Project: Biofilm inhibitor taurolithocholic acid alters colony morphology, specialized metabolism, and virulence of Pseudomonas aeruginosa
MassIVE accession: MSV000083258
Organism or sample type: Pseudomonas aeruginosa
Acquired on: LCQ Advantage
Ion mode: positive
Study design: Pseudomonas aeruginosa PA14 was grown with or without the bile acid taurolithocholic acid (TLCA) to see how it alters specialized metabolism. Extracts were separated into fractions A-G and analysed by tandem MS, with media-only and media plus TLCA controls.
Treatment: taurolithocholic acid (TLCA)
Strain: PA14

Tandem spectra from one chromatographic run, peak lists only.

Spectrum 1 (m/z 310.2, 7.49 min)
+++ (> 30 %): m/z 103.7 244.6 286.1 301.6
++ (10–30 %): m/z 129.0 130.3 181.1 243.9 252.5 277.4 289.1 293.0
+ (≤ 10 %): m/z 103.1 104.8 131.6 146.9 200.8 210.7 229.1 235.8 245.2 253.5 271.7 276.4 292.1 295.7 299.8 308.6

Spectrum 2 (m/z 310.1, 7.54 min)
+++ (> 30 %): m/z 103.8 200.9 244.4 286.2 301.5
++ (10–30 %): m/z 102.8 228.8 245.1 291.9
+ (≤ 10 %): m/z 101.0 119.9 128.8 130.1 146.7 158.8 180.7 202.0 215.7 226.0 227.0 265.1 276.9 280.7 281.9 295.0 299.1 303.8 310.2

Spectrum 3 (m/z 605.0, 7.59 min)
+++ (> 30 %): m/z 489.0
++ (10–30 %): m/z 462.1 490.0
+ (≤ 10 %): m/z 197.0 227.0 359.9 441.0 461.0 470.9 507.1 585.8

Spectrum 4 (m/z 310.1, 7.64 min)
+++ (> 30 %): m/z 103.8 180.9 228.9 244.3 286.2 301.6
++ (10–30 %): m/z 129.0 130.0 146.8 221.5 227.0 287.8 292.2 310.1
+ (≤ 10 %): m/z 104.7 131.3 156.6 200.9 211.4 225.2 226.1 244.9 277.7 283.6 295.7 300.4

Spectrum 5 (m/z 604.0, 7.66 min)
+++ (> 30 %): m/z 461.0 489.1
++ (10–30 %): m/z 325.9 360.0
+ (≤ 10 %): m/z 196.8 228.8 244.7 260.9 298.1 343.9 358.0 418.0 423.3 425.8 441.0 586.4

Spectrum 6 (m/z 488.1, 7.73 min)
+++ (> 30 %): m/z 243.9 341.0
++ (10–30 %): m/z 216.8 245.0 304.8 309.3 471.3
+ (≤ 10 %): m/z 146.9 155.1 227.1 284.3 301.6 314.3 323.7 341.8

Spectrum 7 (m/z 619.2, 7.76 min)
+++ (> 30 %): m/z 244.1 376.1 391.1 487.9 601.2
++ (10–30 %): m/z 226.0 358.1 373.1 473.0
+ (≤ 10 %): m/z 208.9 229.2 244.8 328.1 491.3 583.1 590.9

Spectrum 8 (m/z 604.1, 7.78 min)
+++ (> 30 %): m/z 489.1
++ (10–30 %): m/z 325.8 359.7
+ (≤ 10 %): m/z 196.9 244.8 260.7 342.0 371.6 419.6 460.8

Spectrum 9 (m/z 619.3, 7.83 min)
+++ (> 30 %): m/z 376.1 601.1
++ (10–30 %): m/z 225.6 244.1 373.1 391.0
+ (≤ 10 %): m/z 228.4 244.9 328.3 342.0 355.4 358.1 375.2 421.2 488.2 490.8 498.4 537.2 590.5

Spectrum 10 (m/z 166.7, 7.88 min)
+++ (> 30 %): m/z 134.7 152.6
++ (10–30 %): m/z 110.7 131.8 148.7 150.8
+ (≤ 10 %): m/z 80.8 108.9 120.3 121.0 130.8 139.0 139.8 147.2 166.6

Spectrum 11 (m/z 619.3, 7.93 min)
+++ (> 30 %): m/z 244.0 373.0 376.1 391.1 601.1
++ (10–30 %): m/z 228.7 355.3 358.0 488.4 491.0
+ (≤ 10 %): m/z 180.9 208.9 226.0 226.8 325.6 445.2 473.1 476.9 487.4

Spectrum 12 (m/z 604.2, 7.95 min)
+++ (> 30 %): m/z 489.1
++ (10–30 %): m/z 293.1 506.8
+ (≤ 10 %): m/z 243.6 260.9 326.0 359.9 389.7 426.0 461.1

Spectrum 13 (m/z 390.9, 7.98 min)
+++ (> 30 %): m/z 148.9
++ (10–30 %): m/z 166.8 195.3 260.2 278.7
+ (≤ 10 %): m/z 112.6 257.1 339.8

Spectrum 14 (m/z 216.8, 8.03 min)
+++ (> 30 %): m/z 110.9 199.0
++ (10–30 %): m/z 69.0 110.1 116.6 142.7 156.7 160.6 174.8 179.9 180.7 184.7 186.3 198.0 199.9 202.4 216.8
+ (≤ 10 %): m/z 115.0 122.7 129.2 155.0 159.7 166.5 170.0 188.6 205.9

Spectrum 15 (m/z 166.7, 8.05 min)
+++ (> 30 %): m/z 104.9 134.8 149.0 152.6 166.9
++ (10–30 %): m/z 118.7 120.0 120.7 133.5 138.6
+ (≤ 10 %): m/z 71.7 135.8 148.0 151.4

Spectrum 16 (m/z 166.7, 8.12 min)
+++ (> 30 %): m/z 134.8 152.3
++ (10–30 %): m/z 104.9 107.0 119.9 138.7 148.8
+ (≤ 10 %): m/z 74.9 98.8 109.2 119.0 120.7 122.8 133.8 147.3

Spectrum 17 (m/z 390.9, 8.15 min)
+++ (> 30 %): m/z 149.1 166.7 278.7
++ (10–30 %): m/z 372.0
+ (≤ 10 %): m/z 112.6 180.8 244.7 245.9 256.9 260.5 293.5

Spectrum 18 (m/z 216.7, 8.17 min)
+++ (> 30 %): m/z 198.6
++ (10–30 %): m/z 142.9 153.6 169.7 173.1 196.4 199.9 202.4 216.6
+ (≤ 10 %): m/z 72.1 111.8 112.7 161.0 183.7 184.6

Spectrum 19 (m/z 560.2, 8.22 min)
+++ (> 30 %): m/z 391.9
++ (10–30 %): m/z 245.0 489.0
+ (≤ 10 %): m/z 183.8 201.0 299.1 315.9 393.0 394.5 412.9 490.2 498.9 528.8 542.2 543.2

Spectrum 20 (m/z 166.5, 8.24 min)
+++ (> 30 %): m/z 134.7 148.8 152.5 166.7
++ (10–30 %): m/z 104.9 119.8
+ (≤ 10 %): m/z 72.7 92.8 94.1 94.8 102.9 121.2 130.8 133.7 139.1 147.9 151.8

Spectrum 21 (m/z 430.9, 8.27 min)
+++ (> 30 %): m/z 262.9 315.9
++ (10–30 %): m/z 359.9
+ (≤ 10 %): m/z 168.8 242.0 244.7 282.9 315.2 342.7 373.4 419.3

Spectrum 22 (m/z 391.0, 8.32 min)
+++ (> 30 %): m/z 149.0
++ (10–30 %): m/z 166.6 278.7
+ (≤ 10 %): m/z 168.2 243.5 260.5 275.9 298.7 328.2 372.8 375.8 380.7

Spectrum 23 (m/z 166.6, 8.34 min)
+++ (> 30 %): m/z 119.9 134.7 148.6 152.6
++ (10–30 %): m/z 104.9 130.7 138.8 166.7
+ (≤ 10 %): m/z 120.8 123.2 133.6

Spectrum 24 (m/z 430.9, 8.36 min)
+++ (> 30 %): m/z 315.9
++ (10–30 %): m/z 168.7 262.8
+ (≤ 10 %): m/z 125.8 245.0 287.6 343.3 360.0 416.4

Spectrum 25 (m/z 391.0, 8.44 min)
+++ (> 30 %): m/z 148.9 166.7 260.5 278.8
++ (10–30 %): m/z 255.0 277.8 300.7 328.2 340.5 345.4 376.2
+ (≤ 10 %): m/z 244.7 245.7 258.0 297.5 298.9 364.2 368.4 387.7

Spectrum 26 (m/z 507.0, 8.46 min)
+++ (> 30 %): m/z 391.9 488.9
++ (10–30 %): m/z 244.9 282.9 443.0
+ (≤ 10 %): m/z 180.8 254.7 256.9 262.7 299.7 310.3 327.9 359.9 397.9 406.8 408.0 467.7 472.0 493.6

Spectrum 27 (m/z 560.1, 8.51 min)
+++ (> 30 %): m/z 245.0 392.0
++ (10–30 %): m/z 316.0
+ (≤ 10 %): m/z 168.9 216.8 342.0 385.1 413.8 489.0 513.7 542.0 543.1 556.6

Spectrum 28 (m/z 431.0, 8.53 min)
+++ (> 30 %): m/z 262.9 315.9
++ (10–30 %): m/z 168.7 360.0
+ (≤ 10 %): m/z 245.1 246.9 272.9 287.9 413.1

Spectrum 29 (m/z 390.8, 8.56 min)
+++ (> 30 %): m/z 148.9 166.7 278.7
+ (≤ 10 %): m/z 112.6 197.0 236.7 245.0 259.3 260.3 296.7 373.0 375.6

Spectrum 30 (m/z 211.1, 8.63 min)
+++ (> 30 %): m/z 183.0
++ (10–30 %): m/z 69.8 148.9 165.9 194.1 211.0
+ (≤ 10 %): m/z 153.8 154.8 167.3 171.0 182.2 183.8 193.0

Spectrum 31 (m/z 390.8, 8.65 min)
+++ (> 30 %): m/z 149.0 278.7
++ (10–30 %): m/z 166.6 298.6 362.3
+ (≤ 10 %): m/z 255.0 260.8 272.9 275.0 281.1 284.8 289.8 299.9 326.7 328.6 343.6 345.4 348.1 359.0 372.9

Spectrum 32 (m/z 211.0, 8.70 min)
+++ (> 30 %): m/z 183.0
++ (10–30 %): m/z 69.8 148.9 154.9 193.9 211.0
+ (≤ 10 %): m/z 126.9 138.0 154.3 166.1 178.7 182.3

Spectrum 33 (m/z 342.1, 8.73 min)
+++ (> 30 %): m/z 182.8 210.7 229.0
++ (10–30 %): m/z 142.4 324.0
+ (≤ 10 %): m/z 125.7 154.6 193.1 235.8 283.3 295.6 324.8 329.6 332.8

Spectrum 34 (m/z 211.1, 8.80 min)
+++ (> 30 %): m/z 183.0 211.0
++ (10–30 %): m/z 69.8 154.8 194.0
+ (≤ 10 %): m/z 138.0 149.0 165.9

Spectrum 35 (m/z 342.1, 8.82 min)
+++ (> 30 %): m/z 182.8 210.7 228.9
++ (10–30 %): m/z 285.6 313.2
+ (≤ 10 %): m/z 125.5 131.9 167.0 193.9 209.4 284.5 307.4 310.1

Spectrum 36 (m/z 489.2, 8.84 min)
+++ (> 30 %): m/z 278.9 373.9
++ (10–30 %): m/z 210.8 260.9 375.8
+ (≤ 10 %): m/z 262.1 297.4 304.9 346.6 392.0 402.2 404.1 445.2 471.2 489.2

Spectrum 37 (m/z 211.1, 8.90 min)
+++ (> 30 %): m/z 182.9
++ (10–30 %): m/z 69.8 154.9 194.1 211.0
+ (≤ 10 %): m/z 85.9 112.9 138.0 149.0 166.1 193.0

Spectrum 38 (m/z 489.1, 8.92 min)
+++ (> 30 %): m/z 278.9 373.9
++ (10–30 %): m/z 210.8 261.0 376.0
+ (≤ 10 %): m/z 182.9 232.9 261.8 296.7 304.6 345.9 356.1 392.0 402.0 415.8 461.3

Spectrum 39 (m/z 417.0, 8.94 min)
+++ (> 30 %): m/z 301.9
++ (10–30 %): m/z 262.9 273.9
+ (≤ 10 %): m/z 119.8 154.8 216.5 301.3 366.9 390.5 399.1

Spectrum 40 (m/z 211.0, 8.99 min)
+++ (> 30 %): m/z 182.9
++ (10–30 %): m/z 69.8 154.9 194.0 210.9
+ (≤ 10 %): m/z 138.0 148.9 166.0

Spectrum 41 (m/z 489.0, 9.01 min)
+++ (> 30 %): m/z 278.9 374.0
++ (10–30 %): m/z 210.8 260.9 375.9
+ (≤ 10 %): m/z 182.7 261.9 314.7

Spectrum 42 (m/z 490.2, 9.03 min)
+++ (> 30 %): m/z 278.9 374.0
++ (10–30 %): m/z 375.9
+ (≤ 10 %): m/z 210.8 260.8 261.9 279.8 373.3 374.9 392.3

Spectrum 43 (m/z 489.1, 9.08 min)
+++ (> 30 %): m/z 279.0 374.0
++ (10–30 %): m/z 210.9 260.9 375.9
+ (≤ 10 %): m/z 182.8 261.9 296.5 373.4 391.9 471.0

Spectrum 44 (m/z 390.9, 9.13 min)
+++ (> 30 %): m/z 149.0 166.7 278.7
++ (10–30 %): m/z 222.7 251.2 260.1 297.9
+ (≤ 10 %): m/z 112.4 120.2 120.9 149.8 163.1 218.9 258.1 260.8 269.5 284.9 290.6 312.4 342.3 362.4 373.7

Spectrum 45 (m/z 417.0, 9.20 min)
+++ (> 30 %): m/z 301.8
++ (10–30 %): m/z 154.7 273.8
+ (≤ 10 %): m/z 262.8 363.6 388.6 399.1

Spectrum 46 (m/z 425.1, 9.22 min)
+++ (> 30 %): m/z 309.9
++ (10–30 %): m/z 210.8 214.9
+ (≤ 10 %): m/z 182.6 196.7 210.2 281.9 304.6 312.0

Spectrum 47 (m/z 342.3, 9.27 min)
+++ (> 30 %): m/z 182.7 210.8 229.0
++ (10–30 %): m/z 196.5 250.4 254.0 295.9 309.6 310.4 312.1 324.9
+ (≤ 10 %): m/z 211.6 214.7 255.0 273.3 281.8 286.7 323.5 327.4

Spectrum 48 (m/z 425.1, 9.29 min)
+++ (> 30 %): m/z 309.9
++ (10–30 %): m/z 196.8 210.8
+ (≤ 10 %): m/z 215.0 281.9 309.0 311.4 312.1 327.9 328.5 410.0

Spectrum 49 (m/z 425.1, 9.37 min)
+++ (> 30 %): m/z 309.9
++ (10–30 %): m/z 210.9 281.8
+ (≤ 10 %): m/z 196.9 210.2 214.4 309.2 312.1 358.5 388.6

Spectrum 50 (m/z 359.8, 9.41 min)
+++ (> 30 %): m/z 216.8 244.9
++ (10–30 %): m/z 120.0 288.3
+ (≤ 10 %): m/z 116.9 127.0 244.0 272.6 316.6 325.7 330.5 342.4 345.8

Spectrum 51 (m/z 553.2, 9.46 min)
+++ (> 30 %): m/z 324.9 325.9 342.9 440.0
++ (10–30 %): m/z 211.0 211.9 229.0 266.8 307.3 308.1 308.9 405.0
+ (≤ 10 %): m/z 195.0 239.0 283.9 376.8 421.8 422.9 439.4 441.0 492.4 507.1 508.1 517.9 533.0 534.9 535.9 537.0
